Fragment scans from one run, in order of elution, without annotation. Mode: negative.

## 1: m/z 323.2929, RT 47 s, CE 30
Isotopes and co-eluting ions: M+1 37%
Product m/z    I
-----------------------------
79.9538        17
80.9197        83
96.9619        73
227.1945       42
323.2977       1000

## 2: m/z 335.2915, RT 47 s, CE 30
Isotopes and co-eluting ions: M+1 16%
Product m/z    I
-----------------------------
59.0162        70
78.9171        77
80.9170        87
86.0876        42
115.0384       39
127.0756       31
253.2119       58
255.2003       59
273.2141       121
335.2903       1000

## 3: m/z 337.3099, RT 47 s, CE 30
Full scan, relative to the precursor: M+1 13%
Product m/z    I
-----------------------------
59.0139        11
78.9186        25
80.9154        41
304.2393       12
319.2318       38
337.3066       1000

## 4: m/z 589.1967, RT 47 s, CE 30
Product m/z    I
-----------------------------
78.9195        1000
307.2586       73
365.3260       36
409.3020       50

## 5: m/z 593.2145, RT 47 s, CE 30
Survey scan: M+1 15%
Product m/z    I
-----------------------------
78.9209        84
80.9173        1000
303.2285       32
331.2596       143
593.2194       101

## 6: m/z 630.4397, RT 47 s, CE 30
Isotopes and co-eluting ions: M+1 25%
Product m/z    I
-----------------------------
303.2334       20
304.2366       25
630.4473       1000

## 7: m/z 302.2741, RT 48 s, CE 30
Product m/z    I
-----------------------------
59.0157        1000
60.0178        205
71.0129        40
78.9231        107
80.9686        108
107.0871       37
124.0100       321
136.1226       154
139.9834       57
204.1882       103
230.2030       255
256.2311       192
258.2310       309
284.2207       162

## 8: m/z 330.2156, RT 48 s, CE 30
Product m/z    I
-----------------------------
59.0134        477
78.9156        53
78.9249        105
80.9146        106
80.9228        53
133.0736       205
178.1711       316
281.0154       396
286.2637       1000

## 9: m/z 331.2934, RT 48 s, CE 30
Product m/z    I
-----------------------------
59.0140        1000
61.9894        660
191.1028       92
195.1400       114
233.2257       143
259.2415       253
287.2755       517
313.2535       241
329.2465       208

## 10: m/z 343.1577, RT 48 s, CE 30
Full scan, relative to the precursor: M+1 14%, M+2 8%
Product m/z    I
-----------------------------
183.0119       24
184.0196       17
281.2538       18
283.2604       17
325.1506       7
331.2706       9
343.1573       1000

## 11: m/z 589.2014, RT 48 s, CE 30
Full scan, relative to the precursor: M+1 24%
Product m/z    I
-----------------------------
78.9191        1000
303.2300       39
307.2666       61

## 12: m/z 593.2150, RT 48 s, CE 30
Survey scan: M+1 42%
Product m/z    I
-----------------------------
78.9194        127
80.9167        1000
331.2591       47
413.2993       33

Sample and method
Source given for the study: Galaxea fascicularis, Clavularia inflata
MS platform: ABI Sciex 6600 TripleTOF
Run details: time: 72 h; method: HILIC, negative mode; treatment: control (27 °C); material: whole coral holobiont
Study: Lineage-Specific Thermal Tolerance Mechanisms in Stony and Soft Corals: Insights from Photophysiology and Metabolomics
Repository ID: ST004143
